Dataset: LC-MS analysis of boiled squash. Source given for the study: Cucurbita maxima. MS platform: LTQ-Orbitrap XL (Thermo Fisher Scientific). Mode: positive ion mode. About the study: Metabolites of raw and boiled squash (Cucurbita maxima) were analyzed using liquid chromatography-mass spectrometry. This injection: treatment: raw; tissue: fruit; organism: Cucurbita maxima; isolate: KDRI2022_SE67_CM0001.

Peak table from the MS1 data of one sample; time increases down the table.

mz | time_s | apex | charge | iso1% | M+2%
145.035 | 7 | 5.8e5 | - | - | -
235.175 | 9 | 1.7e5 | - | - | -
110.020 | 14 | 1.0e5 | - | - | -
235.176 | 17 | 2.4e5 | - | - | -
130.008 | 28 | 4.1e5 | - | - | -
235.185 | 28 | 2.7e5 | - | - | -
143.040 | 33 | 3.8e5 | - | - | -
171.149 | 35 | 6.4e5 | - | - | -
378.046 | 36 | 7.4e4 | - | - | -
235.176 | 48 | 2.0e5 | - | - | -
145.035 | 57 | 4.4e5 | - | - | -
235.168 | 62 | 7.1e4 | 1 | 15 | -
173.030 | 64 | 4.9e5 | - | - | -
235.172 | 64 | 7.3e4 | 1 | 14 | -
143.040 | 66 | 3.5e5 | - | - | -
235.191 | 83 | 7.6e4 | 1 | 14 | -
235.175 | 97 | 1.2e5 | - | - | -
130.008 | 99 | 2.8e5 | - | - | -
235.185 | 106 | 1.7e5 | - | - | -
378.042 | 107 | 8.4e4 | - | - | -
132.004 | 120 | 5.1e5 | - | - | -
102.128 | 125 | 3.8e5 | - | - | -
378.043 | 130 | 8.4e4 | - | - | -
235.186 | 135 | 1.6e5 | - | - | -
235.175 | 137 | 1.6e5 | - | - | -
235.175 | 146 | 1.4e5 | - | - | -
132.004 | 151 | 4.0e5 | - | - | -
235.175 | 153 | 1.6e5 | - | - | -
235.176 | 174 | 1.8e5 | - | - | -
102.128 | 176 | 2.6e5 | - | - | -
132.004 | 187 | 3.3e5 | - | - | -
378.042 | 213 | 8.9e4 | - | - | -
235.187 | 224 | 9.0e4 | - | - | -
235.175 | 226 | 1.2e5 | - | - | -
235.175 | 227 | 1.2e5 | - | - | -
204.027 | 229 | 9.9e4 | - | - | -
102.091 | 231 | 1.7e5 | - | - | -
176.032 | 231 | 8.4e4 | - | - | -
265.145 | 243 | 3.0e5 | 1 | 12 | 45
129.139 | 248 | 3.8e5 | - | - | -
115.123 | 248 | 2.3e5 | 1 | 4 | -
235.184 | 248 | 1.4e5 | - | - | -
146.165 | 248 | 1.3e5 | - | - | -
204.220 | 248 | 1.0e5 | 1 | 10 | -
102.617 | 248 | 1.0e5 | - | - | -
186.196 | 249 | 3.1e5 | 1 | 10 | -
203.227 | 251 | 8.1e4 | - | - | -
203.219 | 251 | 8.0e4 | - | - | -
129.139 | 253 | 3.8e5 | 1 | 7 | -
235.175 | 253 | 1.2e5 | - | - | -
203.218 | 253 | 7.1e4 | - | - | -
112.112 | 256 | 2.3e5 | - | - | -
129.139 | 257 | 4.3e5 | - | - | -
160.181 | 257 | 1.6e5 | - | - | -
147.169 | 259 | 2.3e5 | - | - | -
145.607 | 259 | 7.0e4 | - | - | -
179.064 | 262 | 7.9e4 | 1 | 10 | -
184.181 | 264 | 3.2e5 | 1 | 8 | -
243.218 | 264 | 2.1e5 | 1 | 11 | -
107.107 | 264 | 1.6e5 | - | - | -
231.218 | 264 | 1.4e5 | 1 | 14 | -
208.191 | 264 | 1.1e5 | - | - | -
113.599 | 264 | 9.1e4 | - | - | -
235.175 | 265 | 1.0e5 | - | - | -
257.233 | 270 | 1.1e5 | 1 | 12 | -
245.233 | 270 | 9.1e4 | 1 | 10 | -
151.035 | 272 | 6.5e5 | - | - | -
125.986 | 274 | 3.0e5 | - | - | -
112.006 | 274 | 3.0e5 | - | - | -
111.009 | 274 | 2.2e5 | - | - | -
126.528 | 277 | 7.9e4 | - | - | -
570.594 | 277 | 7.3e4 | - | - | -
562.336 | 278 | 3.7e5 | 2 | 64 | -
197.990 | 278 | 9.9e4 | - | - | -
182.962 | 280 | 6.1e5 | - | - | -
239.016 | 280 | 2.1e5 | - | - | -
283.026 | 281 | 5.2e5 | - | - | -
285.024 | 281 | 1.5e5 | - | - | -
170.049 | 281 | 1.5e5 | - | - | -
338.970 | 281 | 1.4e5 | 2 | 57 | -
192.062 | 281 | 1.0e5 | - | - | -
367.465 | 281 | 7.9e4 | - | - | -
289.984 | 281 | 7.4e4 | - | - | -
355.980 | 281 | 7.1e4 | - | - | -
139.527 | 283 | 3.3e5 | - | - | -
286.958 | 283 | 2.3e5 | - | - | -
223.994 | 283 | 1.4e5 | - | - | -
128.017 | 283 | 1.0e5 | - | - | -
124.024 | 283 | 9.4e4 | - | - | -
563.340 | 283 | 9.4e4 | - | - | -
287.959 | 283 | 8.2e4 | - | - | -
312.972 | 283 | 7.7e4 | - | - | -
547.916 | 283 | 7.2e4 | - | - | -
184.960 | 284 | 2.0e5 | - | - | -
412.921 | 284 | 1.6e5 | - | - | -
187.081 | 284 | 1.4e5 | - | - | -
253.983 | 284 | 1.1e5 | 2 | 51 | -
474.930 | 284 | 1.1e5 | 2 | 88 | -
471.912 | 284 | 9.0e4 | - | - | -
532.418 | 284 | 8.4e4 | - | - | -
